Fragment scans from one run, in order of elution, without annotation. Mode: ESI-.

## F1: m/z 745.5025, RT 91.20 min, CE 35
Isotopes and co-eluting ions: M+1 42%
250.2852 : 17, 256.3121 : 222, 264.1982 : 46, 279.2622 : 999, 280.2849 : 179, 281.1946 : 52, 285.0696 : 11, 391.2290 : 50, 415.1991 : 185, 416.4919 : 114, 436.9023 : 16, 465.2492 : 12, 483.1539 : 26, 489.1908 : 99, 490.2817 : 68, 507.3128 : 223, 508.2521 : 94, 510.5367 : 60, 534.9694 : 13, 615.3769 : 23, 656.4622 : 10, 659.8062 : 27, 680.9652 : 31, 681.9575 : 135, 700.1586 : 19, 701.8747 : 18, 710.2161 : 16, 716.0654 : 14, 727.5397 : 27, 728.2997 : 65

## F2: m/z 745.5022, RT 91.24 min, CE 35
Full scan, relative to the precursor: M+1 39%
255.3085 : 746, 256.2454 : 293, 261.1936 : 18, 279.1499 : 999, 280.2302 : 653, 391.3924 : 108, 392.7378 : 20, 414.2161 : 68, 415.2536 : 266, 416.3392 : 114, 417.3393 : 19, 449.2680 : 18, 465.1461 : 80, 466.4027 : 52, 483.1691 : 32, 484.1851 : 21, 489.3848 : 215, 490.3179 : 97, 490.9807 : 15, 507.4327 : 162, 508.3851 : 208, 509.4580 : 100, 510.3527 : 210, 522.3364 : 19, 534.8795 : 17, 551.3033 : 28, 563.6218 : 31, 631.7175 : 23, 680.9145 : 51, 682.0447 : 158, 686.5396 : 34, 700.2143 : 61, 701.8221 : 38, 708.0660 : 16, 709.9879 : 55, 728.4106 : 106

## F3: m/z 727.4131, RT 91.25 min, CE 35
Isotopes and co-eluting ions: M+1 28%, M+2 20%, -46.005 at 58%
210.0161 : 31, 277.3125 : 38, 279.2945 : 383, 280.1600 : 39, 283.2964 : 35, 297.2787 : 28, 329.3863 : 25, 341.3138 : 18, 397.0498 : 158, 408.2437 : 53, 431.3900 : 124, 433.1135 : 26, 433.7351 : 28, 437.2063 : 85, 461.4888 : 57, 462.1395 : 27, 472.9048 : 22, 504.9435 : 20, 539.2507 : 21, 554.5379 : 21, 576.6133 : 42, 581.6014 : 25, 635.3660 : 36, 642.1508 : 21, 659.5114 : 47, 663.5247 : 22, 667.2312 : 31, 669.4801 : 65, 674.1633 : 65, 681.2819 : 999, 691.3101 : 81, 699.4556 : 38, 705.5953 : 54, 706.9897 : 106, 708.6057 : 53, 709.4129 : 97

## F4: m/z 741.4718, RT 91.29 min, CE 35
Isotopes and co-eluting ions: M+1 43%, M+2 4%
253.1440 : 20, 277.2421 : 150, 279.3146 : 37, 280.3168 : 31, 413.3431 : 11, 483.4659 : 27, 487.2254 : 29, 505.2999 : 999

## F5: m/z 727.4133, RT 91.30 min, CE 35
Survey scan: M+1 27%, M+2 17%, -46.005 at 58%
257.1956 : 69, 267.1933 : 76, 274.2226 : 24, 279.0591 : 176, 292.8814 : 20, 295.1756 : 37, 311.3707 : 19, 355.0773 : 20, 397.3329 : 137, 431.1998 : 21, 445.3546 : 41, 455.3655 : 44, 464.2474 : 31, 481.1431 : 20, 494.6782 : 15, 535.5477 : 27, 537.4157 : 15, 571.3947 : 29, 587.2485 : 31, 612.7095 : 25, 621.7292 : 19, 637.5807 : 22, 659.0159 : 45, 663.1063 : 293, 668.0882 : 33, 669.6819 : 18, 671.2149 : 64, 677.2602 : 19, 681.1297 : 999, 683.9530 : 22, 692.5031 : 21, 697.2651 : 19, 705.0160 : 26, 707.2124 : 34, 709.5696 : 110, 710.8804 : 51

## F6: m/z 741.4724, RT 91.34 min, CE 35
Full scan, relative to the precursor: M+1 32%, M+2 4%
277.1836 : 149, 279.2416 : 55, 280.2391 : 41, 413.1710 : 20, 483.3990 : 32, 505.3917 : 999, 723.4692 : 16

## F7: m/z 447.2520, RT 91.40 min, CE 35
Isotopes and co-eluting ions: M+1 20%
185.1400 : 12, 279.3002 : 999, 429.2810 : 13

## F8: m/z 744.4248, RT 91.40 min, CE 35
253.0130 : 11, 255.2059 : 18, 279.3358 : 145, 280.2542 : 19, 413.4593 : 15, 415.1927 : 29, 483.2640 : 27, 484.5583 : 12, 505.3715 : 23, 506.6003 : 145, 507.3034 : 999, 508.3237 : 271, 665.2761 : 15, 666.3091 : 26

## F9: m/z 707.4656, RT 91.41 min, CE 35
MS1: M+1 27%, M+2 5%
221.2458 : 52, 239.1063 : 50, 277.2224 : 679, 279.3086 : 999, 313.2998 : 55, 399.3900 : 27, 427.4106 : 61, 429.3259 : 23, 439.2565 : 27, 445.2543 : 101, 446.2040 : 30, 447.3661 : 147, 455.2795 : 17, 457.1955 : 212, 471.4655 : 47, 475.3911 : 366, 479.6549 : 15, 483.4420 : 15, 485.7652 : 16, 489.5079 : 29, 502.9094 : 15, 545.2864 : 43, 555.1268 : 41, 565.5142 : 37, 572.5633 : 24, 574.9478 : 54, 579.4366 : 36, 605.0908 : 21, 621.5733 : 20, 626.9696 : 25, 647.5633 : 50, 663.1495 : 91, 663.8452 : 45, 687.9767 : 38, 689.0502 : 50, 689.7435 : 56

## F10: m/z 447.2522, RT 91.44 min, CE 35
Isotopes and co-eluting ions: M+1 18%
184.9594 : 20, 279.2449 : 999

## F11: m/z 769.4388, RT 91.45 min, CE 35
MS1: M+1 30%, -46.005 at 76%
281.0535 : 118, 305.1360 : 67, 321.3051 : 67, 338.1989 : 52, 417.2095 : 234, 507.3693 : 143, 508.2385 : 57, 509.6172 : 118, 511.1099 : 76, 522.0075 : 62, 530.6432 : 246, 533.2253 : 152, 534.6735 : 180, 539.0849 : 101, 566.2242 : 116, 626.9812 : 52, 635.4697 : 158, 672.6137 : 106, 674.4781 : 116, 679.2001 : 96, 685.0020 : 189, 705.3277 : 300, 706.8024 : 79, 709.0731 : 249, 715.5426 : 96, 723.0440 : 290, 725.2323 : 483, 726.3001 : 74, 732.9875 : 150, 746.9711 : 143, 749.3062 : 361, 751.2741 : 999

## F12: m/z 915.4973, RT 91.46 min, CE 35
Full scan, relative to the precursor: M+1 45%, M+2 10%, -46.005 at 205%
463.5140 : 197, 574.7682 : 830, 681.4671 : 117, 684.1382 : 538, 740.3203 : 199, 811.9041 : 212, 824.5086 : 695, 842.7852 : 359, 848.6816 : 305, 853.4406 : 320, 856.2563 : 180, 870.5717 : 999, 871.8981 : 361, 900.1607 : 162

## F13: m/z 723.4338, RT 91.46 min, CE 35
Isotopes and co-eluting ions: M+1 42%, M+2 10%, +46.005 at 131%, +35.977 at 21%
209.0800 : 66, 225.1738 : 87, 238.9024 : 85, 253.1630 : 62, 256.2464 : 53, 277.1918 : 349, 279.3145 : 104, 293.3195 : 50, 295.2634 : 39, 297.2155 : 40, 305.2319 : 55, 349.6508 : 95, 401.3143 : 45, 431.3622 : 53, 443.2625 : 50, 445.2737 : 161, 447.1194 : 55, 461.2939 : 50, 463.2490 : 136, 469.3495 : 212, 473.4051 : 63, 493.1587 : 66, 543.1498 : 47, 560.4202 : 98, 579.6650 : 87, 606.9285 : 102, 623.4605 : 39, 649.5131 : 55, 662.3560 : 151, 676.6945 : 108, 678.8694 : 247, 692.4157 : 59, 693.1725 : 199, 704.5864 : 321, 705.3273 : 999, 705.9308 : 66

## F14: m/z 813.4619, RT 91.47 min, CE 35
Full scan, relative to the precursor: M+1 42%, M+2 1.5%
227.0247 : 41, 236.2317 : 39, 251.2597 : 20, 277.2213 : 40, 307.3099 : 28, 443.2919 : 22, 451.6578 : 30, 481.1282 : 25, 487.2180 : 21, 491.3601 : 15, 493.1304 : 19, 498.2888 : 25, 517.2156 : 17, 533.1958 : 168, 534.2560 : 108, 535.3239 : 999, 536.3143 : 128, 543.1299 : 23, 552.6258 : 18, 553.3303 : 17, 559.2488 : 98, 560.6255 : 59, 561.3859 : 543, 562.5150 : 77, 563.5322 : 114, 697.8730 : 17, 715.5927 : 16, 726.8848 : 16, 729.1070 : 16, 745.5774 : 78, 756.5637 : 27, 768.6082 : 26, 776.2923 : 17, 777.4719 : 158, 792.9147 : 70, 795.4767 : 33

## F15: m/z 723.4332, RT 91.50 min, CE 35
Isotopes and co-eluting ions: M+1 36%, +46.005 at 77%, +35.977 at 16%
208.2482 : 68, 277.3262 : 500, 279.2031 : 151, 329.3761 : 137, 358.1434 : 66, 379.3618 : 58, 391.4542 : 55, 401.2744 : 45, 445.3606 : 149, 447.3731 : 90, 461.2639 : 109, 463.2734 : 166, 469.4758 : 999, 481.3391 : 123, 504.3315 : 97, 505.4041 : 132, 537.4451 : 157, 541.0093 : 69, 551.3571 : 170, 579.1987 : 87, 589.2625 : 126, 591.5790 : 55, 598.7744 : 83, 605.0539 : 59, 630.9377 : 66, 655.2771 : 43, 657.1046 : 50, 665.5663 : 50, 673.0195 : 85, 676.7812 : 93, 679.0406 : 396, 679.9199 : 94, 681.2424 : 77, 682.5900 : 75, 684.8419 : 87, 705.2288 : 973

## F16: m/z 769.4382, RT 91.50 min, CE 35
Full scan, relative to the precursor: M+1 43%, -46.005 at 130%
224.8965 : 123, 280.3337 : 86, 325.2381 : 78, 377.3309 : 173, 438.2179 : 223, 447.2216 : 90, 479.6698 : 86, 501.2155 : 85, 505.4234 : 153, 507.2451 : 101, 509.5765 : 163, 510.5629 : 150, 511.5652 : 71, 516.2014 : 287, 523.6463 : 136, 533.6801 : 93, 547.4055 : 63, 587.5064 : 63, 623.3799 : 186, 651.8743 : 227, 664.9549 : 168, 666.2094 : 184, 667.7211 : 190, 685.4142 : 643, 701.4555 : 404, 704.7783 : 477, 708.0400 : 142, 723.0528 : 419, 725.4809 : 999, 730.7929 : 57, 733.4285 : 489, 735.5639 : 64, 749.1104 : 187, 750.9155 : 585, 752.3960 : 326

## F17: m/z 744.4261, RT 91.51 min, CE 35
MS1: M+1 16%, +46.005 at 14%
279.2876 : 87, 415.2675 : 13, 483.3610 : 11, 489.4033 : 12, 505.5308 : 26, 507.2263 : 999, 508.3845 : 215, 612.3424 : 10, 666.2724 : 13

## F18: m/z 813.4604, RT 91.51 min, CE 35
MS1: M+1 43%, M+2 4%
236.1461 : 30, 251.3105 : 28, 279.3295 : 12, 294.3062 : 17, 327.3243 : 20, 381.2401 : 16, 392.9843 : 16, 394.2125 : 23, 425.2753 : 21, 481.4042 : 17, 531.1160 : 12, 533.3206 : 228, 534.2736 : 93, 535.3828 : 999, 536.2760 : 90, 551.3098 : 27, 553.6072 : 22, 559.5075 : 62, 560.7149 : 145, 561.3279 : 416, 562.3304 : 86, 563.4647 : 27, 577.4136 : 14, 579.2307 : 45, 581.2009 : 20, 626.3908 : 20, 669.0001 : 12, 678.2549 : 13, 705.2424 : 33, 745.3845 : 72, 768.7103 : 17, 776.8450 : 29, 777.5156 : 40, 792.7289 : 16, 793.8936 : 13, 794.7099 : 34

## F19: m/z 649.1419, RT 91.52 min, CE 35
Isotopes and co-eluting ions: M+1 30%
213.2198 : 18, 253.0685 : 12, 269.2931 : 13, 313.9768 : 28, 323.2894 : 14, 327.2770 : 36, 339.1579 : 38, 351.2923 : 50, 392.0095 : 33, 448.4462 : 15, 449.7654 : 19, 529.4435 : 18, 547.5998 : 19, 560.7223 : 12, 561.4908 : 22, 572.4993 : 19, 573.3637 : 60, 586.4647 : 27, 587.6488 : 35, 589.0211 : 58, 591.6544 : 22, 594.1663 : 56, 602.4509 : 16, 605.2570 : 999, 612.6512 : 27, 613.4241 : 68, 615.6058 : 18, 630.2772 : 65, 631.0624 : 103, 631.9185 : 78

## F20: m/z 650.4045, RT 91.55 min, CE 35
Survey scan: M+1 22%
195.0378 : 32, 196.0300 : 22, 215.2002 : 999, 267.2086 : 12, 311.1024 : 10, 320.3598 : 11, 351.3741 : 12, 366.3538 : 20, 394.1163 : 39, 412.2828 : 18, 434.2764 : 59, 452.3626 : 174, 468.3906 : 15, 478.4658 : 25, 479.2256 : 15, 506.3955 : 12, 507.0670 : 16, 536.3030 : 22, 543.2911 : 30, 545.6669 : 11, 550.3505 : 10, 574.4459 : 11, 590.3407 : 91, 596.2956 : 10, 603.5518 : 12, 604.7005 : 149, 606.1558 : 726, 606.7716 : 35, 609.4882 : 15, 618.5683 : 10, 622.1191 : 16, 630.0410 : 10, 631.1431 : 14, 632.5872 : 28, 633.4765 : 18

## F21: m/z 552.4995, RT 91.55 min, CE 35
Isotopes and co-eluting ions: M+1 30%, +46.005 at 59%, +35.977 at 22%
237.1544 : 26, 254.2785 : 73, 265.3240 : 493, 280.1548 : 40, 282.3495 : 30, 292.2198 : 43, 296.3484 : 176, 298.2943 : 465, 310.3211 : 999, 319.3952 : 10, 330.4071 : 20, 392.0135 : 29, 463.2889 : 12, 470.1898 : 13, 473.1311 : 12, 486.4952 : 23, 489.8463 : 65, 490.7720 : 20, 493.0296 : 12, 494.6783 : 13, 505.4825 : 55, 506.4080 : 32, 509.5468 : 24, 511.7561 : 11, 514.0364 : 10, 516.4781 : 365, 517.1966 : 36, 520.3095 : 108, 522.3262 : 38, 533.5541 : 16, 534.5604 : 300, 535.6064 : 33, 538.4540 : 14

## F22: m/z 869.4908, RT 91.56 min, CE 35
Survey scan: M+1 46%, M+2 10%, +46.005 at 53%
265.0838 : 76, 278.2581 : 231, 288.2622 : 59, 361.1613 : 121, 379.1639 : 249, 380.0803 : 367, 381.2031 : 163, 397.3387 : 166, 398.2331 : 357, 399.2916 : 375, 403.4357 : 90, 415.3729 : 74, 515.1070 : 42, 527.6346 : 130, 545.2377 : 198, 561.3633 : 59, 562.8253 : 368, 590.9481 : 250, 592.3242 : 266, 593.3098 : 442, 605.1649 : 999, 610.3682 : 52, 611.4599 : 104, 657.3859 : 77, 658.2563 : 74, 659.3367 : 155, 677.2457 : 169, 719.5266 : 65, 725.4496 : 65, 790.9481 : 57, 813.5446 : 201, 824.6397 : 71, 827.2807 : 71, 835.4249 : 196, 839.3577 : 45, 853.6100 : 127

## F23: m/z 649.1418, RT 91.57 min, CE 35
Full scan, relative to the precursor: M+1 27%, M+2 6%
315.9684 : 102, 322.3790 : 24, 333.2269 : 31, 359.8871 : 16, 395.0403 : 25, 409.3986 : 25, 441.1099 : 14, 459.4712 : 35, 500.2770 : 16, 501.6121 : 23, 512.3917 : 29, 538.5463 : 41, 561.6808 : 29, 568.3748 : 25, 570.6224 : 31, 573.3163 : 11, 585.5776 : 34, 587.4407 : 48, 588.4757 : 57, 589.6440 : 25, 591.8430 : 32, 594.6066 : 22, 595.5750 : 63, 603.3253 : 59, 604.0468 : 21, 605.2692 : 999, 606.5435 : 12, 607.1580 : 34, 612.6723 : 38, 613.3249 : 17, 618.5402 : 30, 620.4855 : 77, 630.7181 : 79, 631.6510 : 176, 633.4492 : 34, 640.5487 : 62

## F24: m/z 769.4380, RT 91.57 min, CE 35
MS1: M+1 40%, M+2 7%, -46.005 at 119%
267.0499 : 374, 277.3125 : 165, 295.1367 : 533, 311.2301 : 509, 351.1122 : 792, 354.0609 : 307, 424.1357 : 273, 512.6230 : 439, 534.2433 : 179, 565.1185 : 376, 587.5557 : 190, 588.3719 : 353, 594.3460 : 209, 599.7814 : 151, 630.5350 : 332, 650.2258 : 138, 670.1635 : 381, 686.8538 : 310, 699.4446 : 303, 701.9224 : 137, 705.9041 : 169, 724.1212 : 187, 726.2609 : 999, 736.3687 : 620, 750.6716 : 194, 751.9057 : 166, 755.2016 : 505

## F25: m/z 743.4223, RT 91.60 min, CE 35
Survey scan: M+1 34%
253.1544 : 25, 278.3174 : 38, 279.2545 : 135, 412.3121 : 31, 413.2228 : 25, 415.1931 : 19, 463.3530 : 16, 483.4482 : 45, 486.3790 : 11, 488.3358 : 13, 505.2341 : 273, 506.2793 : 486, 507.3257 : 999, 557.3432 : 11, 665.1629 : 68, 696.9362 : 15, 723.9280 : 11, 725.3875 : 15, 727.7618 : 11

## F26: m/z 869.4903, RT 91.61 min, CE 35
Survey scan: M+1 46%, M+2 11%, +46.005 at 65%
256.9628 : 141, 269.0807 : 221, 270.2410 : 153, 288.0297 : 196, 379.1617 : 527, 379.9283 : 290, 381.1054 : 225, 398.3571 : 403, 399.1209 : 505, 413.3842 : 103, 429.1136 : 101, 495.2454 : 232, 501.3547 : 110, 539.5977 : 79, 540.9791 : 173, 563.2523 : 838, 591.3965 : 207, 592.2380 : 323, 593.2540 : 870, 605.1408 : 598, 609.5587 : 74, 610.3026 : 166, 611.2899 : 450, 656.6898 : 84, 658.0797 : 270, 659.1110 : 999, 677.3081 : 401, 767.4698 : 95, 787.1756 : 89, 806.2390 : 134, 811.2394 : 156, 813.7173 : 101, 817.7051 : 245, 825.3066 : 79, 827.2585 : 333, 853.9334 : 198

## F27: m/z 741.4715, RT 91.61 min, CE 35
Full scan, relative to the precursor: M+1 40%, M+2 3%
277.2293 : 131, 283.2535 : 13, 284.2047 : 11, 412.3888 : 24, 480.3893 : 10, 481.0824 : 13, 483.5081 : 22, 487.4434 : 12, 505.2928 : 999, 506.2650 : 471, 682.7911 : 11, 696.2198 : 10

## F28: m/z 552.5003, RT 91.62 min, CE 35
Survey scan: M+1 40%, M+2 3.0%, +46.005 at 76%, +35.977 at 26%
221.9154 : 37, 247.2996 : 18, 270.3091 : 17, 292.3112 : 36, 296.3246 : 174, 298.3316 : 608, 310.3333 : 999, 324.0004 : 13, 379.9204 : 17, 386.0958 : 21, 391.4322 : 14, 398.1557 : 18, 424.0443 : 11, 455.8378 : 26, 467.9113 : 24, 484.6976 : 20, 486.3712 : 37, 489.5577 : 37, 492.2693 : 23, 503.2778 : 20, 504.2868 : 72, 505.1365 : 16, 506.4255 : 36, 507.3239 : 58, 508.0815 : 42, 509.4838 : 87, 514.1759 : 48, 516.5844 : 313, 520.3110 : 54, 521.9973 : 26, 522.6049 : 31, 533.7784 : 107, 534.4763 : 315, 535.3497 : 55

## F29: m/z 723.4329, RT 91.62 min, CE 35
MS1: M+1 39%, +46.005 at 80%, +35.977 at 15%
253.2062 : 162, 279.3449 : 368, 393.3566 : 170, 405.0620 : 159, 441.2930 : 83, 443.0392 : 178, 443.7042 : 338, 446.0318 : 137, 464.4625 : 116, 469.4441 : 355, 470.5228 : 137, 477.2296 : 99, 488.8522 : 59, 507.4667 : 112, 514.5895 : 159, 537.6203 : 113, 562.7289 : 148, 576.0063 : 121, 580.1152 : 73, 600.0042 : 56, 601.9871 : 58, 610.5057 : 94, 618.3386 : 93, 620.9362 : 154, 636.3704 : 124, 640.2561 : 290, 648.8006 : 164, 656.3533 : 67, 679.4107 : 84, 680.4791 : 105, 681.6428 : 266, 688.3950 : 739, 695.7875 : 75, 696.4929 : 158, 705.3856 : 415, 706.3965 : 999

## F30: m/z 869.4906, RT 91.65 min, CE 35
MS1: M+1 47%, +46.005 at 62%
269.0474 : 13, 277.1801 : 391, 279.8130 : 15, 287.1019 : 55, 300.9444 : 47, 305.1598 : 53, 361.1084 : 32, 379.1547 : 698, 397.2335 : 837, 415.1450 : 172, 443.1702 : 21, 471.2914 : 52, 481.5034 : 12, 499.4163 : 12, 582.8668 : 15, 583.6627 : 12, 591.1785 : 999, 609.2596 : 466, 612.3184 : 14, 657.1931 : 478, 675.1197 : 257, 745.2895 : 14, 764.5257 : 16, 765.5477 : 12, 811.4522 : 14, 823.2461 : 34, 825.7845 : 15, 851.3476 : 82, 852.8219 : 22

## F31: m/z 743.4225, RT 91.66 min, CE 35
253.2647 : 30, 278.2412 : 34, 279.2201 : 153, 412.2652 : 29, 413.3409 : 11, 414.3214 : 10, 415.4071 : 17, 457.2780 : 10, 463.3282 : 16, 483.2236 : 25, 505.3235 : 279, 506.3392 : 461, 507.3987 : 999, 597.5603 : 10, 665.1645 : 43, 723.1998 : 10, 724.0773 : 14

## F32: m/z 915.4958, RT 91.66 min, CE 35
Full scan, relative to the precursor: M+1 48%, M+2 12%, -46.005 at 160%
529.4200 : 599, 559.0668 : 184, 572.0840 : 396, 617.1441 : 154, 655.1853 : 131, 688.8065 : 607, 695.2908 : 167, 799.3626 : 458, 820.1614 : 267, 852.8809 : 254, 857.6357 : 551, 870.8524 : 999, 875.1333 : 238, 877.7250 : 251, 881.6295 : 167, 889.0526 : 166, 899.5179 : 642

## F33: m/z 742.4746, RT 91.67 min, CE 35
253.2894 : 27, 277.2931 : 164, 281.2743 : 16, 284.3544 : 25, 405.4197 : 18, 412.2708 : 64, 413.1514 : 28, 483.3243 : 18, 484.3670 : 15, 487.4685 : 21, 488.4896 : 11, 505.2568 : 999, 506.2802 : 730, 563.6425 : 10, 598.1709 : 18, 667.8016 : 10, 674.2915 : 10, 682.6927 : 13

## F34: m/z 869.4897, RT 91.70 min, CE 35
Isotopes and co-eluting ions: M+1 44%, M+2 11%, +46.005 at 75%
258.9531 : 16, 277.2688 : 318, 287.1695 : 48, 301.0314 : 24, 305.0340 : 33, 319.1932 : 14, 323.1986 : 12, 361.2899 : 50, 379.1201 : 576, 397.2291 : 809, 415.2679 : 152, 428.9241 : 24, 443.4367 : 30, 489.3285 : 23, 495.1669 : 28, 547.2416 : 14, 565.3043 : 15, 591.2818 : 999, 609.2016 : 452, 657.0602 : 441, 675.0872 : 349, 675.7126 : 15, 795.3599 : 10, 823.0833 : 11, 833.5414 : 16, 848.8849 : 14, 850.8900 : 23, 851.5585 : 40

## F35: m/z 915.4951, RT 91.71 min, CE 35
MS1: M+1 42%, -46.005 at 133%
280.2225 : 236, 415.3752 : 245, 549.6011 : 188, 567.3127 : 801, 707.3405 : 237, 708.2157 : 710, 726.9041 : 175, 728.9160 : 139, 827.5605 : 999, 829.8989 : 189, 855.3227 : 444, 863.4847 : 768, 871.7113 : 269, 881.4615 : 262, 885.3056 : 171, 896.9199 : 237

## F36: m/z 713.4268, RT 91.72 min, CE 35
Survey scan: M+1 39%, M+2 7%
213.1942 : 291, 252.7275 : 439, 279.2381 : 478, 281.1313 : 988, 293.0848 : 353, 297.1073 : 672, 314.9647 : 247, 325.3951 : 181, 345.2817 : 225, 351.2540 : 455, 354.0460 : 203, 391.6919 : 308, 443.0695 : 332, 453.0738 : 317, 459.3362 : 705, 469.6993 : 401, 488.3375 : 208, 497.5118 : 373, 555.6316 : 180, 561.5013 : 260, 571.5141 : 190, 577.3178 : 316, 614.0918 : 265, 621.6754 : 278, 623.3764 : 471, 626.6735 : 216, 642.2051 : 234, 650.3006 : 870, 654.4743 : 239, 664.9941 : 198, 667.1329 : 999, 669.3408 : 453, 693.1302 : 430, 694.0728 : 505, 694.8389 : 539, 695.5789 : 788

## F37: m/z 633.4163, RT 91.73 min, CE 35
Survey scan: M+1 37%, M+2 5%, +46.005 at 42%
177.2225 : 18, 256.7610 : 17, 297.3629 : 16, 305.3666 : 17, 321.8438 : 14, 371.4115 : 25, 379.3897 : 38, 383.3774 : 14, 401.1068 : 14, 411.0479 : 25, 425.4570 : 34, 443.4361 : 97, 447.6665 : 20, 456.8984 : 14, 461.4435 : 999, 463.4858 : 139, 467.5273 : 17, 489.2609 : 20, 499.3456 : 15, 527.1750 : 13, 530.2587 : 17, 539.5640 : 272, 557.4144 : 465, 559.7045 : 18, 571.5340 : 15, 572.5059 : 20, 574.4044 : 21, 575.5445 : 59, 578.0036 : 30, 579.4952 : 54, 594.3684 : 31, 595.6675 : 33, 597.4865 : 50, 603.5075 : 28, 615.4498 : 542, 616.2748 : 147

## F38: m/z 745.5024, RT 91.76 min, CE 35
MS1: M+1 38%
242.8919 : 17, 250.3012 : 17, 255.2179 : 954, 279.2339 : 999, 280.2802 : 299, 281.3298 : 43, 293.3515 : 30, 368.2070 : 18, 391.3555 : 109, 392.4507 : 41, 415.2950 : 254, 416.3400 : 141, 447.0522 : 12, 483.4441 : 84, 484.5900 : 39, 489.2401 : 78, 490.0823 : 86, 507.2173 : 98, 508.4030 : 150, 509.3162 : 159, 548.6912 : 30, 578.3254 : 17, 614.3705 : 13, 632.3688 : 16, 643.8434 : 23, 646.9254 : 13, 660.4207 : 11, 662.2198 : 22, 671.4271 : 29, 681.9761 : 177, 684.0952 : 25, 696.4942 : 15, 698.0720 : 16, 699.9963 : 98, 702.4100 : 26, 728.4872 : 41

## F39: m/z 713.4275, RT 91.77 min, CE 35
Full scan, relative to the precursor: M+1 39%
277.0764 : 232, 293.1812 : 111, 343.1148 : 176, 345.3072 : 80, 346.9778 : 84, 356.9951 : 97, 380.9622 : 83, 392.9910 : 116, 450.2724 : 139, 459.3656 : 999, 460.5605 : 168, 513.0931 : 106, 515.6102 : 95, 555.5725 : 403, 573.6235 : 112, 607.2266 : 111, 617.3197 : 177, 623.6058 : 130, 628.8033 : 97, 631.4229 : 117, 632.5607 : 109, 635.4875 : 136, 639.4883 : 76, 645.3979 : 155, 649.8753 : 290, 653.9039 : 111, 666.5869 : 124, 669.2103 : 205, 676.8356 : 110, 677.6039 : 194, 692.6790 : 370, 693.8811 : 126, 694.5497 : 88, 695.3116 : 487, 697.4583 : 134, 698.0864 : 112

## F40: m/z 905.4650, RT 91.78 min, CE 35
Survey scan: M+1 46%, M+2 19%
277.2703 : 90, 293.2210 : 37, 337.2348 : 26, 379.2430 : 185, 388.4653 : 16, 396.0344 : 17, 397.1577 : 275, 411.3534 : 61, 591.1945 : 353, 592.6985 : 24, 609.2328 : 278, 644.1055 : 18, 656.6950 : 61, 657.4969 : 56, 661.0303 : 67, 674.9288 : 41, 780.9156 : 27, 782.8840 : 15, 784.0057 : 21, 827.4141 : 57, 851.3995 : 17, 869.1701 : 999, 871.4577 : 18, 875.2330 : 15, 876.8812 : 29, 886.0059 : 27, 887.1976 : 29, 888.6619 : 46

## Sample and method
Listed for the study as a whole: Petroselinum crispum, blank sample
Mass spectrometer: LTQ-FT (Thermo Fisher Scientific)
Run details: tissue: shoot; treatment: greenhouse grown, 34S labeled; cultivar: Paramount
Dataset: LC-MS analysis of parsley
Repository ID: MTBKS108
